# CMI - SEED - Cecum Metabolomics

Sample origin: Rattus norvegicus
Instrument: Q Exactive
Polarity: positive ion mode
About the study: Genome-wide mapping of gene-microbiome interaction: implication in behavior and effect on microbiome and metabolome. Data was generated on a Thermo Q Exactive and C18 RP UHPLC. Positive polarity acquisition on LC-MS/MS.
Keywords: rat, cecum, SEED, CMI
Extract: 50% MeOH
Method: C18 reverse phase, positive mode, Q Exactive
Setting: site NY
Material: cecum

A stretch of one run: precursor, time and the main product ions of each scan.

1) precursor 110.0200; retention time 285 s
87.0041   100 / 67.0546   15 / 96.0092   10 / 77.9988   10 / 81.0700   3 / 72.9375   3

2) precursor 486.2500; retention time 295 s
463.2364   100 / 445.2252   40 / 464.2379   8 / 329.7795   5 / 332.3864   5 / 71.9867   4 / 80.9477   4 / 76.0422   3

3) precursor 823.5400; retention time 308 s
449.2575   100 / 431.2492   68 / 81.0699   22 / 450.2600   13 / 432.2505   7 / 447.2136   5 / 429.2081   4 / 411.1982   4 / 135.1167   4 / 412.1983   4 / 448.2221   4 / 232.1106   3 / 434.3926   3

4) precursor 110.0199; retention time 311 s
87.0040   100 / 77.9988   13 / 67.0546   12 / 96.0092   10 / 72.9372   4 / 81.0699   4 / 86.0064   3 / 90.9476   2

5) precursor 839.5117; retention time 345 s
411.1981   100 / 429.2081   78 / 409.1829   20 / 412.2010   16 / 427.1917   14 / 430.2113   10 / 447.2195   7 / 410.1934   4 / 428.2000   4 / 441.1713   3 / 407.1671   2 / 333.1281   2

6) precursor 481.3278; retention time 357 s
481.3294   100 / 104.1070   11 / 385.4152   6 / 275.8610   6 / 96.0181   5

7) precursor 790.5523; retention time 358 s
59.0496   100 / 117.0909   35 / 721.1655   8 / 164.0835   7

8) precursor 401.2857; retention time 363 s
401.2876   100 / 115.0366   43 / 383.3333   7 / 190.0795   3 / 262.7154   3 / 81.0699   3 / 309.0123   3 / 103.8528   3 / 116.8477   3 / 58.0456   2

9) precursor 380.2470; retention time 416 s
339.2204   100 / 321.2095   55 / 357.2318   49 / 123.0440   13 / 340.2243   12 / 338.1865   10 / 339.1820   4 / 375.2430   4 / 358.2372   4 / 322.2141   3 / 189.0063   3 / 361.2715   3 / 321.2444   3 / 356.1962   2

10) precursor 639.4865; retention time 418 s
339.2205   100 / 357.2310   54 / 321.2095   51 / 340.2244   11 / 375.2437   7 / 322.2138   6 / 358.2373   5 / 639.4836   3

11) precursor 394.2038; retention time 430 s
123.0440   100 / 371.1879   77 / 353.1778   32 / 375.2894   27 / 376.2927   10 / 351.1596   6 / 124.0474   6 / 237.8986   6 / 208.1692   5 / 119.0645   5 / 163.0753   5 / 239.8177   5

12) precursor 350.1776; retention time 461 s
309.1505   100 / 327.1613   89 / 307.1362   53 / 305.1223   10 / 56.8989   5

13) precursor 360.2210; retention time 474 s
319.1942   100 / 337.2045   86 / 320.1958   11 / 338.2077   4 / 360.2205   4 / 253.1094   3 / 166.8028   3 / 100.9163   3 / 185.1927   3

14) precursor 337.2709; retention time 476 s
337.2707   100 / 189.0054   24 / 174.9895   12 / 185.0102   5 / 225.0418   4 / 229.0370   4 / 203.0213   3 / 170.9943   3 / 155.0001   3 / 102.8886   2

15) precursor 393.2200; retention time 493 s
329.1774   100 / 309.1495   28 / 347.1877   27 / 311.1656   22 / 327.1620   12 / 307.1347   11 / 330.1803   4 / 352.1938   3 / 72.9373   3 / 325.1475   3 / 130.1286   3

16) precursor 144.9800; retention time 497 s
121.9661   100 / 62.9294   20 / 103.9555   15 / 144.9819   5 / 120.9647   3

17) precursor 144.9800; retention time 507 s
121.9661   100 / 62.9294   21 / 103.9555   13 / 144.9824   4 / 120.9649   3

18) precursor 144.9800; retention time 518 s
121.9661   100 / 62.9294   19 / 103.9556   12 / 144.9822   4 / 120.9648   3

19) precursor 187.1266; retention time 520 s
187.1232   100 / 122.9644   72 / 88.0216   71 / 83.0855   26 / 145.9799   11 / 109.8637   8 / 95.8879   7 / 100.8654   7 / 82.0743   6 / 79.9174   6

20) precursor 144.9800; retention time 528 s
121.9661   100 / 62.9294   17 / 103.9555   14 / 144.9825   5 / 120.9649   3

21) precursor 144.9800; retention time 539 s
121.9661   100 / 62.9295   19 / 103.9556   14 / 144.9823   4 / 120.9649   4

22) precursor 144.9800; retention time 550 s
121.9660   100 / 62.9294   19 / 103.9554   14 / 120.9648   5 / 144.9819   4

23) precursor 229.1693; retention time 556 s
229.1693   100 / 56.0830   4 / 62.8969   4

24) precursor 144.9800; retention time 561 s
121.9660   100 / 62.9294   21 / 103.9555   14 / 144.9823   4 / 120.9647   4

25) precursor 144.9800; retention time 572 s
121.9660   100 / 62.9294   19 / 103.9555   14 / 144.9821   5 / 120.9644   4

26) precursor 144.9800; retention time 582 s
121.9660   100 / 62.9294   23 / 103.9555   12 / 144.9819   5 / 120.9648   4

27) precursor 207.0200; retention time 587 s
115.9640   100 / 133.9746   33 / 184.0010   11 / 165.9911   4 / 116.9718   4 / 156.9902   3 / 115.0153   3 / 94.8550   3 / 201.0315   2

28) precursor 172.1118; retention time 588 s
172.1119   100 / 89.0707   13 / 116.9716   10 / 72.0446   7

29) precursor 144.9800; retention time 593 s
121.9661   100 / 62.9294   20 / 103.9554   13 / 144.9820   4

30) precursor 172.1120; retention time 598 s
172.1119   100 / 89.0709   13 / 72.0447   11 / 116.9721   3

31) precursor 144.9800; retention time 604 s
121.9660   100 / 62.9294   24 / 103.9554   14 / 144.9821   2

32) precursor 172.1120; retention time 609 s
172.1120   100 / 89.0709   14 / 72.0447   4

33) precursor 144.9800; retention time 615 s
121.9660   100 / 62.9295   18 / 103.9556   12 / 144.9822   3 / 120.9652   2

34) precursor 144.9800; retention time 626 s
121.9661   100 / 62.9294   19 / 103.9556   13 / 144.9817   2

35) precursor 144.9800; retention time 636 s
121.9660   100 / 62.9293   17 / 103.9551   15 / 144.9819   3

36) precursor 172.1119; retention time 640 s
172.1119   100 / 89.0709   8 / 168.3692   4 / 99.3356   3 / 134.5853   3 / 79.4840   3 / 134.4538   3 / 54.8281   3 / 57.3460   3

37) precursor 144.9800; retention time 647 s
121.9660   100 / 103.9555   17 / 62.9294   16 / 120.9649   3

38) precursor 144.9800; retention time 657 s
121.9660   100 / 62.9295   20 / 103.9555   15 / 144.9823   6

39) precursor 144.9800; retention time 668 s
121.9660   100 / 103.9555   18 / 62.9294   16 / 79.9940   2

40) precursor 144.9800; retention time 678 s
121.9660   100 / 62.9295   20 / 103.9553   11 / 144.9827   3 / 103.0608   3

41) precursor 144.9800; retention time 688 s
121.9661   100 / 62.9294   23 / 103.9558   14 / 144.9827   5 / 120.9648   3 / 133.1128   3

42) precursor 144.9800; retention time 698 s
121.9660   100 / 103.9553   17 / 62.9294   17 / 120.9655   4 / 87.8734   3

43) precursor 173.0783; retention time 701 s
173.0788   100 / 51.9382   3

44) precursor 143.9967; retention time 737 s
84.9597   100 / 122.0192   58 / 120.0235   45 / 121.9660   31 / 102.9702   17 / 97.0076   14 / 120.9649   7 / 120.9808   5 / 103.9554   5 / 102.9481   5 / 83.9297   5 / 102.0129   5 / 62.9294   5 / 78.9971   4 / 125.9638   2

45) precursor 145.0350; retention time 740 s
122.0191   100 / 121.9660   29 / 84.9596   18 / 97.0075   8 / 62.9295   6 / 103.9555   4 / 126.9556   3 / 104.0086   3

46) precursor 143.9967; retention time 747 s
84.9597   100 / 122.0191   37 / 120.0234   36 / 102.9701   16 / 97.0076   10 / 121.9662   9 / 102.9480   6 / 120.9808   6 / 83.9299   5 / 126.9554   4 / 84.9377   4 / 78.9970   3
